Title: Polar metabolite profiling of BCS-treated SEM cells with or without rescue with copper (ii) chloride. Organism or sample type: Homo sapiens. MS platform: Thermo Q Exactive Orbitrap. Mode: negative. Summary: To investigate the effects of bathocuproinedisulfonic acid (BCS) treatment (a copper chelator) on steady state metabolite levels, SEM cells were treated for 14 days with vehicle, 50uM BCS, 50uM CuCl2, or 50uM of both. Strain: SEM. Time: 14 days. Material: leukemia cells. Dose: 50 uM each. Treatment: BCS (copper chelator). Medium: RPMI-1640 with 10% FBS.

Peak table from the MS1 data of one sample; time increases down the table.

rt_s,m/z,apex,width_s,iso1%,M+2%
6,184.938,1.2e5,72,-,-
7,137.941,8.2e5,60,-,-
13,139.938,1.2e5,54,-,-
20,81.046,6.0e5,14,-,-
37,101.061,4.6e5,66,-,-
55,81.046,5.7e5,45,-,-
60,87.045,5.0e5,6,-,-
62,91.022,1.8e6,21,-,-
66,87.045,5.0e5,23,-,-
80,91.022,2.0e6,26,-,-
82,166.054,1.8e6,75,-,-
101,865.510,7.4e5,8,60,-
101,332.174,1.1e5,6,45,-
101,841.510,9.8e4,6,-,-
103,465.305,2.7e5,6,-,-
103,484.305,1.4e6,7,32,5
103,775.555,4.8e5,7,-,-
103,534.302,4.1e5,8,33,-
103,819.523,2.1e5,6,53,-
103,647.250,1.9e5,6,43,-
103,769.509,1.1e5,6,-,-
103,457.278,1.0e5,3,-,-
104,464.248,7.0e5,9,28,-
104,473.283,3.0e5,6,34,-
104,421.227,1.7e5,4,-,-
104,420.258,1.1e5,4,-,-
104,836.551,2.0e6,7,48,-
104,834.533,1.8e6,7,59,-
104,786.535,1.1e6,9,-,-
104,747.521,9.3e5,9,-,-
104,98.398,6.6e5,9,-,-
104,81.046,6.4e5,41,-,-
104,436.217,6.4e5,7,21,-
104,911.570,3.0e5,4,-,-
104,462.232,2.8e5,5,-,-
104,187.098,2.7e5,6,-,-
104,98.396,2.0e5,6,-,-
104,321.211,1.8e5,4,-,-
106,760.519,1.2e6,7,-,-
106,748.533,9.7e5,12,-,-
106,626.274,8.8e5,7,-,-
106,810.534,8.4e5,7,63,-
106,861.557,6.7e5,7,67,-
106,863.572,6.4e5,6,-,-
106,434.309,6.2e5,7,26,-
106,328.286,6.1e5,7,-,-
106,393.770,5.8e5,7,-,-
106,282.280,5.0e5,6,-,-
106,307.158,4.5e5,11,-,-
106,776.563,3.6e5,6,-,-
106,87.619,2.3e5,6,-,-
106,327.234,2.2e5,3,-,-
106,668.284,2.0e5,4,-,-
106,516.289,1.8e5,3,-,-
107,265.148,1.9e6,7,14,-
107,298.943,1.8e6,6,-,-
107,281.249,1.9e6,7,-,-
107,764.530,1.5e6,12,54,-
107,269.248,1.4e6,8,24,-
107,742.542,1.1e6,22,-,-
107,735.176,8.9e5,6,-,-
107,749.194,6.5e5,7,-,-
107,812.549,5.5e5,7,-,-
107,268.983,4.8e5,6,-,-
107,294.982,3.7e5,6,-,-
107,112.985,3.1e5,7,-,-
107,239.060,2.8e5,4,-,-
109,378.967,1.8e6,11,-,-
109,750.550,1.2e6,13,-,-
109,94.113,6.8e5,10,-,-
109,154.996,6.3e5,6,-,-
109,485.992,5.1e5,12,-,-
109,716.526,4.2e5,4,-,-
109,288.016,3.8e5,12,-,-
110,265.029,1.5e6,11,-,-
110,94.114,2.0e6,7,-,-
110,227.202,1.9e6,10,-,-
110,259.985,1.7e6,13,-,-
110,151.981,1.5e6,7,-,-
110,422.768,1.3e6,9,-,-
110,722.517,1.2e6,15,-,-
110,447.135,1.2e6,9,-,-
110,241.217,1.1e6,8,-,-
110,815.032,1.0e6,4,-,-
110,305.019,9.8e5,9,-,-
110,168.966,9.7e5,10,-,-
110,94.753,9.6e5,10,-,-
110,122.991,8.9e5,13,-,-
110,869.581,8.5e5,10,-,-
110,210.041,8.4e5,16,-,-
110,420.033,7.8e5,10,-,-
110,289.024,5.7e5,9,-,-
110,182.028,5.3e5,6,-,-
110,239.129,5.2e5,7,-,-
110,257.990,5.2e5,10,-,-
110,878.979,5.2e5,10,-,-
110,150.014,5.0e5,7,-,-
110,506.977,4.9e5,9,-,-
110,256.028,4.9e5,4,-,-
110,743.546,4.8e5,20,-,-
110,227.997,4.8e5,6,-,-
110,230.994,4.6e5,9,-,-
110,262.988,4.2e5,9,-,-
110,309.154,3.0e5,9,-,-
111,382.999,9.1e5,7,-,-
111,290.990,7.8e5,9,-,-
111,261.995,3.9e5,12,-,-
112,212.002,1.6e6,9,-,-
112,123.999,1.4e6,12,-,-
112,423.233,1.2e6,7,-,-
112,339.254,1.2e6,9,-,-
112,105.751,1.1e6,10,-,-
112,179.017,9.5e5,9,-,-
112,832.988,8.1e5,7,-,-
112,337.013,7.6e5,8,-,-
112,289.979,6.5e5,6,-,-
112,320.190,6.5e5,9,-,-
112,363.978,6.1e5,10,-,-
112,135.986,6.0e5,9,-,-
112,94.226,5.2e5,7,-,-
112,213.186,5.1e5,7,-,-
112,866.561,5.1e5,9,-,-
112,229.017,4.9e5,6,-,-
112,108.003,4.5e5,6,-,-
112,316.011,3.9e5,11,-,-
112,229.986,3.7e5,5,-,-
112,106.995,3.7e5,6,-,-
112,321.002,3.0e5,6,-,-
113,379.046,1.6e6,10,-,-
113,426.989,1.1e6,10,-,-
113,294.179,1.0e6,10,-,-
113,228.023,6.6e5,10,-,-
113,297.243,5.4e5,10,-,-
113,798.253,2.0e6,9,46,-
113,185.969,1.4e6,12,-,-
113,818.561,1.3e6,15,55,-
113,848.608,1.1e6,37,-,-
113,744.558,1.0e6,34,-,-
113,366.982,1.0e6,9,-,-
113,379.206,9.7e5,8,-,-
113,248.080,9.5e5,4,-,-
113,318.998,8.4e5,9,-,-
113,277.990,6.5e5,3,-,-
113,751.553,5.6e5,6,-,-
113,225.010,5.0e5,9,-,-
113,154.996,5.0e5,4,-,-
113,277.144,2.8e5,28,-,-
113,295.228,2.2e5,7,-,-
115,868.578,1.6e6,13,-,-
115,792.544,1.6e6,15,50,-
115,870.592,1.0e6,19,-,-
115,251.483,8.7e5,9,-,-
115,352.981,8.7e5,13,-,-
115,842.562,8.2e5,16,-,-
115,844.576,6.2e5,16,-,-
115,332.974,5.9e5,12,-,-
115,195.139,5.1e5,7,-,-
115,233.155,5.0e5,16,-,-
115,554.290,4.4e5,9,-,-
115,236.484,4.2e5,4,-,-
115,386.074,3.9e5,3,-,-
115,300.205,3.9e5,2,-,-
115,230.986,3.5e5,4,-,-
115,439.112,3.3e5,3,-,-
115,313.239,3.2e5,7,-,-
115,271.228,2.7e5,9,-,-
115,269.212,2.4e5,3,-,-
115,302.221,1.4e5,4,-,-
116,299.202,1.0e6,11,-,-
116,333.171,1.7e5,9,-,-
116,393.022,1.7e6,10,-,-
116,269.139,7.7e5,7,-,-
116,426.997,6.5e5,4,-,-
116,205.160,6.0e5,12,-,-
116,505.186,5.7e5,9,-,-
116,193.008,5.4e5,12,-,-
116,338.107,4.9e5,10,-,-
116,503.972,4.6e5,10,-,-
116,273.478,4.3e5,10,-,-
116,354.102,4.1e5,8,-,-
116,249.150,3.7e5,16,-,-
116,223.028,3.6e5,10,-,-
116,311.223,3.4e5,7,-,-
116,252.481,3.2e5,2,-,-
116,840.547,2.9e5,6,-,-
116,154.985,2.8e5,6,-,-
116,335.187,2.7e5,11,-,-
116,220.147,2.3e5,3,-,-
116,170.995,2.1e5,6,-,-
116,393.769,1.9e5,7,-,-
116,422.012,1.8e5,6,-,-
116,281.139,1.7e5,12,-,-
117,456.973,1.6e6,10,25,38
117,551.957,7.4e5,11,-,-
117,639.901,7.1e5,11,-,-
117,301.218,4.4e5,6,-,-
117,552.272,3.9e5,9,-,-
117,356.118,3.2e5,7,-,-
117,506.289,2.8e5,8,-,-
117,321.207,2.6e5,6,-,-
